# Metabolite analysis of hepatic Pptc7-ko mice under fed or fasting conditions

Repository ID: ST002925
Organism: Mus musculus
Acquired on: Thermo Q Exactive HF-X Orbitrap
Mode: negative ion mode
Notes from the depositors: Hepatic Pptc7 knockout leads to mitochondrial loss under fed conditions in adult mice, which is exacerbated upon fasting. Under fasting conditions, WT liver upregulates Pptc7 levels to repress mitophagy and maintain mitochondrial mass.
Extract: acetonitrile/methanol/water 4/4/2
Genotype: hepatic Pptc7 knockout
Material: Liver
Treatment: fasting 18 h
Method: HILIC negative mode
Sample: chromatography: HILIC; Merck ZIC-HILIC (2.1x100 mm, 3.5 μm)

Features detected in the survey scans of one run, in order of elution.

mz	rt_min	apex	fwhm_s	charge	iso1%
274.8800	11.02	7.8e5	3	-	-
154.8757	11.02	7.6e5	8	-	-
423.0651	11.02	7.0e5	5	-	-
76.9689	11.02	6.8e5	12	-	-
396.8646	11.02	6.5e5	3	-	-
233.9238	11.03	6.0e6	4	1	12
124.0063	11.03	4.8e6	5	-	-
234.9211	11.03	4.3e6	3	-	-
348.9022	11.03	4.1e6	4	1	14
260.9834	11.03	3.9e6	3	-	-
444.0225	11.03	3.3e6	3	1	12
304.1147	11.03	2.8e6	4	1	14
311.9013	11.03	2.4e6	3	-	-
178.9623	11.03	2.0e6	4	-	-
293.8908	11.03	2.0e6	3	-	-
192.9107	11.03	2.0e6	3	-	-
196.9027	11.03	1.8e6	4	-	-
271.9244	11.03	1.5e6	3	1	15
272.9214	11.03	1.4e6	4	-	-
294.8877	11.03	1.3e6	3	-	-
235.9911	11.03	1.3e6	5	-	-
116.9819	11.03	1.1e6	8	-	-
523.9579	11.03	1.1e6	2	-	-
335.9018	11.03	1.0e6	4	-	-
293.9449	11.03	1.0e6	3	-	-
158.9382	11.03	9.5e5	4	-	-
276.9312	11.03	8.3e5	17	-	-
294.9420	11.03	7.5e5	3	-	-
426.8792	11.03	7.1e5	4	-	-
334.8632	11.03	6.9e5	2	-	-
392.1132	11.03	6.6e5	4	-	-
495.1010	11.04	6.0e6	3	2	43
166.0171	11.04	2.2e6	5	-	-
152.0014	11.04	1.3e6	5	-	-
156.9259	11.04	1.2e6	3	-	-
295.0490	11.04	7.6e5	4	-	-
176.9328	11.05	5.2e6	3	-	-
175.9361	11.05	4.9e6	3	-	-
332.1097	11.05	4.1e6	4	1	10
253.9138	11.05	3.9e6	4	1	15
254.9109	11.05	3.6e6	4	-	-
330.8918	11.05	3.4e6	4	1	17
430.0768	11.05	3.3e6	3	1	12
322.0442	11.05	2.0e6	3	-	-
415.0660	11.05	1.4e6	3	-	-
176.9405	11.05	1.1e6	3	-	-
565.1785	11.05	9.8e5	4	-	-
278.0335	11.05	7.4e5	3	-	-
651.1162	11.05	7.2e5	3	-	-
247.0820	11.05	5.8e5	4	-	-
194.9267	11.06	4.5e6	3	-	-
97.9584	11.06	3.2e6	4	-	-
280.0106	11.07	4.2e6	3	-	-
88.9870	11.07	2.9e6	4	-	-
216.9088	11.07	2.0e6	3	-	-
258.0289	11.07	1.1e6	5	-	-
408.8689	11.07	6.2e5	4	-	-
79.9563	11.08	4.3e6	5	-	-
317.0986	11.08	3.3e6	4	1	14
129.0183	11.08	2.6e6	4	-	-
536.0686	11.08	1.3e6	4	-	-
85.0284	11.08	1.0e6	4	-	-
301.9925	11.08	7.0e5	4	-	-
215.9963	11.08	6.6e5	5	-	-
312.8813	11.08	6.2e5	3	-	-
267.0275	11.08	5.9e5	4	-	-
298.0694	11.09	5.3e6	3	1	12
283.0489	11.09	1.9e6	4	-	-
220.0277	11.09	1.7e6	5	-	-
259.9865	11.09	1.7e6	6	-	-
412.0036	11.09	1.6e6	4	1	19
358.0361	11.09	1.6e6	3	-	-
214.0480	11.09	1.4e6	4	-	-
111.9461	11.09	1.3e6	2	-	-
351.1047	11.09	8.9e5	4	-	-
339.0753	11.09	8.0e5	6	-	-
235.9532	11.10	3.1e6	4	-	-
334.0263	11.10	3.0e6	6	1	12
303.0832	11.10	2.1e6	4	1	14
202.0171	11.10	1.5e6	5	-	-
439.5660	11.10	1.4e6	3	2	42
365.0938	11.10	1.1e6	3	-	-
159.5643	11.10	1.0e6	4	-	-
160.5593	11.10	9.7e5	3	-	-
197.9856	11.10	8.9e5	6	-	-
219.0506	11.10	7.8e5	3	-	-
96.0081	11.10	7.5e5	5	-	-
242.0642	11.10	7.1e5	5	-	-
96.0445	11.10	7.1e5	4	-	-
322.1140	11.10	6.3e5	5	-	-
160.6643	11.10	6.0e5	4	-	-
98.0601	11.11	5.4e6	5	1	8
175.0239	11.11	5.1e6	4	1	9
343.1118	11.11	4.7e6	3	1	13
161.0577	11.11	3.3e6	4	-	-
114.0550	11.11	2.0e6	6	-	-
198.0168	11.11	1.3e6	4	-	-
313.9306	11.11	9.0e5	2	-	-
223.0567	11.11	8.4e5	3	-	-
157.0131	11.11	8.4e5	3	-	-
203.0667	11.12	2.3e6	4	-	-
332.1711	11.12	2.2e6	5	1	25
189.0761	11.12	2.2e6	5	-	-
91.0291	11.12	1.1e6	4	-	-
143.0338	11.12	8.6e5	5	-	-
203.0919	11.12	6.2e5	5	-	-
506.0791	11.13	1.9e6	3	-	-
302.1607	11.13	8.4e5	5	-	-
129.0547	11.13	7.4e5	8	-	-
185.0558	11.13	7.2e5	4	-	-
484.0968	11.13	5.8e5	3	-	-
79.9563	11.14	4.0e6	3	-	-
113.9356	11.14	1.5e6	2	-	-
613.1034	11.14	8.5e5	2	-	-
159.0653	11.14	8.5e5	6	-	-
275.0230	11.14	6.4e5	4	-	-
420.9954	11.14	3.7e6	3	-	-
280.0227	11.14	1.8e6	3	-	-
427.0012	11.14	1.7e6	3	-	-
669.0465	11.14	1.5e6	3	1	23
322.6525	11.14	1.5e6	5	-	-
748.9871	11.14	1.2e6	2	-	-
211.0008	11.14	1.1e6	4	-	-
323.3996	11.14	9.7e5	4	-	-
171.0401	11.14	8.6e5	7	-	-
457.0503	11.14	7.3e5	2	-	-
111.0188	11.14	6.2e5	9	-	-
588.0749	11.15	6.0e6	4	1	18
496.9936	11.15	5.1e6	3	1	20
239.0227	11.15	4.5e6	4	-	-
500.9309	11.15	4.1e6	2	1	23
345.0101	11.15	4.0e6	3	-	-
504.9795	11.15	2.1e6	3	-	-
405.0312	11.15	1.7e6	3	-	-
422.5285	11.15	1.7e6	4	-	-
670.0911	11.15	1.0e6	3	-	-
582.9573	11.15	8.2e5	3	-	-
349.0252	11.15	7.2e5	3	-	-
420.9589	11.15	6.8e5	3	-	-
324.4588	11.15	6.1e5	5	-	-
494.9878	11.17	5.1e6	3	1	17
435.0206	11.17	3.0e6	3	-	-
269.0334	11.17	2.5e6	4	-	-
556.9602	11.17	2.2e6	4	1	28
574.9707	11.17	2.2e6	3	1	21
554.9543	11.17	1.3e6	3	-	-
652.9487	11.17	1.0e6	3	-	-
323.4116	11.17	6.6e5	5	-	-
246.9777	11.17	6.1e5	2	-	-
208.9340	11.17	3.0e6	6	-	-
210.9310	11.17	1.2e6	3	-	-
304.1035	11.17	1.0e6	3	-	-
279.5662	11.17	9.1e5	5	-	-
135.9700	11.17	8.6e5	37	-	-
117.9276	11.17	7.6e5	7	-	-
362.9277	11.18	5.9e6	4	1	17
116.9275	11.18	5.5e6	5	-	-
344.9170	11.18	4.2e6	4	1	17
210.9099	11.18	4.2e6	3	-	-
326.9063	11.18	4.1e6	4	1	18
267.9390	11.18	3.2e6	4	1	17
284.9501	11.18	3.0e6	3	-	-
268.9364	11.18	2.2e6	4	-	-
222.9773	11.18	1.4e6	3	-	-
170.9512	11.18	1.2e6	3	-	-
440.9047	11.18	1.2e6	3	1	24
156.9354	11.18	9.7e5	4	-	-
248.9289	11.18	9.3e5	4	-	-
396.8646	11.18	8.3e5	7	-	-
76.9689	11.18	8.1e5	21	-	-
196.8942	11.18	7.4e5	4	-	-
422.8943	11.18	6.7e5	3	-	-
290.9941	11.18	6.7e5	6	-	-
282.9443	11.19	5.4e6	3	-	-
135.0289	11.19	5.3e6	13	-	-
189.9613	11.19	4.1e6	3	-	-
336.8982	11.19	3.8e6	6	-	-
342.9110	11.19	3.2e6	3	-	-
386.9832	11.19	2.3e6	3	2	27
140.9602	11.19	1.9e6	3	-	-
492.0662	11.19	1.9e6	3	1	19
131.0452	11.19	1.2e6	5	-	-
91.0291	11.19	1.1e6	7	-	-
313.0596	11.19	9.6e5	4	-	-
296.0442	11.19	9.4e5	4	-	-
420.8882	11.19	6.1e5	2	-	-
370.9127	11.19	6.1e5	3	-	-
174.9366	11.20	4.2e6	3	-	-
601.0091	11.20	4.0e6	4	1	18
175.0240	11.20	3.8e6	4	1	6
188.0557	11.20	3.6e6	19	-	-
113.0234	11.20	3.2e6	3	-	-
311.9014	11.20	2.0e6	6	-	-
657.0041	11.20	1.9e6	3	-	-
300.5023	11.20	1.8e6	4	2	29
134.8936	11.20	1.3e6	7	-	-
260.0774	11.20	1.2e6	4	-	-
207.0140	11.20	8.7e5	12	-	-
200.9933	11.20	6.9e5	2	-	-
340.9961	11.20	6.5e5	2	-	-
99.0077	11.20	6.4e5	5	-	-
290.0880	11.21	5.1e6	4	1	14
209.0297	11.21	2.2e6	12	-	-
252.9144	11.21	1.6e6	3	-	-
312.8985	11.21	1.4e6	5	-	-
270.9251	11.21	1.2e6	6	-	-
294.8878	11.21	1.1e6	5	-	-
335.9017	11.21	1.1e6	6	-	-
306.8566	11.21	8.0e5	4	-	-
448.0038	11.22	5.6e6	4	1	12
195.9051	11.22	5.4e6	8	-	-
272.8830	11.22	3.9e6	6	-	-
370.8683	11.22	3.9e6	5	1	24
246.0615	11.22	3.7e6	3	1	8
236.9875	11.22	3.7e6	8	-	-
581.9766	11.22	3.2e6	3	1	21
165.0396	11.22	3.0e6	8	-	-
485.9883	11.22	2.0e6	3	1	14
192.9107	11.22	1.9e6	8	-	-
87.0077	11.22	1.7e6	16	-	-
293.8908	11.22	1.7e6	5	-	-
196.9027	11.22	1.6e6	7	-	-
312.8554	11.22	1.3e6	3	-	-
199.0006	11.22	1.2e6	3	-	-
228.0508	11.22	1.2e6	3	-	-
276.9783	11.22	1.0e6	3	-	-
364.0819	11.22	1.0e6	4	-	-
337.8979	11.22	9.8e5	6	-	-
309.8554	11.22	8.6e5	5	-	-
273.8827	11.22	8.2e5	5	-	-
314.9651	11.22	7.9e5	7	-	-
740.1315	11.22	7.6e5	2	-	-
274.8800	11.22	7.2e5	6	-	-
337.0555	11.22	7.1e5	3	-	-
213.0165	11.22	7.0e5	8	-	-
430.8353	11.22	6.5e5	5	-	-
314.8576	11.22	6.2e5	3	-	-
134.0166	11.23	5.2e6	9	-	-
124.0063	11.23	4.7e6	8	-	-
147.0289	11.23	3.1e6	8	-	-
201.0248	11.23	1.4e6	26	-	-
132.9140	11.23	1.4e6	6	-	-
135.0174	11.23	1.2e6	17	-	-
154.8758	11.23	9.2e5	6	-	-
525.9810	11.23	7.7e5	4	-	-
425.4524	11.23	7.5e5	3	-	-
155.1240	11.23	6.5e5	5	-	-
137.9856	11.23	6.3e5	25	-	-
233.0774	11.23	6.3e5	3	-	-
308.0808	11.23	6.2e5	5	-	-
235.9531	11.24	3.0e6	6	-	-
187.1080	11.24	2.9e6	4	-	-
111.9461	11.24	1.6e6	4	-	-
502.9942	11.24	1.3e6	4	-	-
587.1269	11.24	1.0e6	4	1	21
133.1112	11.24	9.6e5	5	-	-
262.9529	11.24	6.6e5	3	-	-
236.0230	11.25	1.4e6	3	-	-
173.0922	11.25	6.7e5	4	-	-
205.0347	11.26	4.0e6	8	1	7
523.1678	11.26	2.1e6	3	1	27
407.0061	11.26	2.1e6	4	1	19
369.0210	11.26	1.1e6	3	-	-
364.5078	11.26	6.8e5	4	-	-
336.5105	11.26	6.4e5	4	-	-
88.0393	11.26	2.8e6	16	-	-
261.0013	11.26	2.4e6	5	-	-
326.0209	11.26	1.3e6	3	-	-
652.0459	11.26	1.2e6	4	-	-
223.0930	11.26	9.5e5	4	-	-
248.7287	11.26	9.3e5	5	-	-
508.1444	11.26	9.3e5	3	-	-
610.1127	11.26	9.3e5	5	-	-
355.5025	11.26	6.9e5	4	-	-
620.9761	11.26	6.8e5	2	-	-
260.0883	11.26	6.6e5	6	-	-
241.0019	11.27	6.0e6	6	1	7
519.0531	11.27	4.4e6	3	1	12
250.9875	11.27	4.1e6	4	-	-
332.1113	11.27	3.9e6	3	1	12
420.9970	11.27	2.4e6	3	-	-
271.9312	11.27	2.3e6	4	1	18
495.0421	11.27	1.6e6	4	-	-
504.1252	11.27	1.3e6	3	-	-
268.9370	11.27	1.3e6	4	-	-
196.8942	11.27	1.2e6	4	-	-
91.0290	11.27	1.0e6	2	-	-
234.0015	11.27	8.9e5	4	-	-
363.0330	11.27	7.1e5	4	-	-
542.9986	11.27	6.6e5	2	-	-
96.9685	11.28	5.6e6	6	-	-
253.0091	11.28	4.0e6	4	1	7
462.9535	11.28	3.5e6	3	-	-
365.0013	11.28	3.1e6	3	-	-
213.9608	11.28	2.4e6	4	-	-
305.0276	11.28	2.2e6	3	-	-
152.9948	11.28	2.1e6	4	-	-
538.9793	11.28	2.0e6	3	-	-
290.9397	11.28	1.9e6	5	-	-
540.9309	11.28	1.9e6	3	-	-
268.9736	11.28	1.5e6	3	-	-
408.9215	11.28	1.4e6	3	-	-
250.9724	11.28	1.1e6	3	-	-
486.8987	11.28	7.0e5	3	-	-
168.9899	11.29	6.0e6	4	-	-
480.9638	11.29	3.1e6	3	1	19
341.0038	11.29	1.9e6	3	-	-
400.9708	11.29	1.6e6	3	-	-
504.9094	11.29	1.6e6	3	1	18
522.9198	11.29	1.5e6	3	-	-
274.9801	11.29	1.3e6	4	-	-
308.9499	11.29	8.4e5	5	-	-
442.9793	11.29	6.3e5	3	-	-
149.0081	11.29	6.0e5	4	-	-
246.9677	11.30	3.5e6	4	-	-
334.9464	11.30	2.0e6	4	-	-
744.0837	11.30	1.8e6	4	-	-
352.9571	11.30	8.8e5	5	-	-
170.4592	11.30	7.0e5	3	-	-
171.5549	11.30	6.6e5	3	-	-
422.9487	11.31	5.6e6	5	1	16
404.9381	11.31	5.4e6	6	1	15
327.9602	11.31	4.5e6	6	-	-
328.9564	11.31	2.6e6	6	-	-
401.0251	11.31	2.4e6	3	-	-
386.9275	11.31	1.9e6	6	1	23
410.5266	11.31	1.2e6	3	-	-
460.9920	11.31	1.0e6	3	-	-
174.9461	11.31	1.0e6	13	-	-
430.9343	11.31	9.6e5	5	-	-
424.9696	11.31	8.8e5	4	-	-
766.0645	11.31	7.6e5	3	-	-
301.0522	11.31	7.1e5	4	-	-
347.0583	11.31	7.0e5	6	-	-
478.0901	11.31	6.7e5	5	-	-
378.0261	11.32	2.9e6	3	-	-
102.0550	11.32	2.7e6	8	-	-
694.2214	11.32	2.1e6	3	1	35
500.9261	11.32	1.9e6	3	-	-
386.0618	11.32	1.3e6	4	-	-
132.9138	11.32	1.1e6	5	-	-
382.5289	11.32	1.0e6	3	-	-
482.9153	11.32	9.8e5	4	-	-
328.9374	11.32	9.1e5	3	-	-
401.5213	11.32	8.0e5	3	-	-
133.1114	11.32	7.0e5	5	-	-
324.9450	11.32	6.8e5	6	-	-
211.0007	11.33	3.8e6	3	-	-
273.0379	11.33	3.6e6	4	1	9
406.0015	11.33	2.7e6	3	-	-
288.9784	11.33	2.2e6	3	-	-
111.0077	11.33	2.0e6	8	-	-
346.6067	11.33	1.7e6	3	2	24
464.0976	11.33	1.7e6	3	1	15
351.0152	11.33	1.2e6	3	-	-
91.0291	11.33	1.1e6	5	-	-
311.0147	11.33	1.1e6	3	-	-
262.9529	11.33	9.1e5	2	-	-
409.1097	11.33	8.4e5	2	-	-
273.8828	11.33	8.4e5	6	-	-
266.9396	11.33	6.2e5	3	-	-
456.0035	11.33	6.2e5	4	-	-
480.9719	11.33	5.9e5	3	-	-
116.9275	11.34	6.1e6	8	-	-
272.8830	11.34	4.1e6	5	-	-
501.1311	11.34	2.4e6	3	1	18
462.9439	11.34	1.6e6	3	-	-
480.9536	11.34	1.2e6	3	1	28
130.9563	11.34	9.8e5	16	-	-
558.9309	11.34	8.5e5	3	-	-
138.9791	11.34	8.4e5	3	-	-
388.0135	11.35	2.3e6	3	-	-
217.0825	11.35	8.3e5	3	-	-
444.0676	11.35	8.2e5	3	-	-
140.0108	11.35	7.0e5	5	-	-
540.9204	11.35	5.8e5	2	-	-
395.9995	11.35	5.8e5	3	-	-
210.9310	11.36	4.4e6	14	-	-
336.8983	11.36	3.6e6	16	1	24
465.9906	11.36	2.5e6	3	1	21
256.9189	11.36	9.4e5	4	-	-
335.9021	11.36	9.0e5	16	-	-
543.9681	11.36	7.8e5	3	-	-
117.9276	11.36	7.4e5	10	-	-
414.8752	11.36	6.8e5	7	-	-
626.0515	11.36	6.7e5	3	-	-
296.0514	11.36	6.0e5	4	-	-
396.8647	11.37	1.2e6	7	1	34
474.8420	11.37	1.1e6	7	1	32
209.9335	11.37	1.1e6	13	-	-
334.8963	11.37	6.7e5	13	-	-
304.0606	11.37	1.2e6	4	-	-
653.1552	11.37	7.3e5	5	1	34
79.9563	11.38	2.4e6	2	-	-
326.0737	11.39	1.1e6	5	2	27
140.9852	11.39	1.0e6	24	-	-
662.1572	11.41	2.2e6	3	1	30
330.5746	11.41	1.6e6	3	2	34
295.9200	11.41	1.0e6	11	-	-
395.0873	11.41	6.1e5	3	-	-
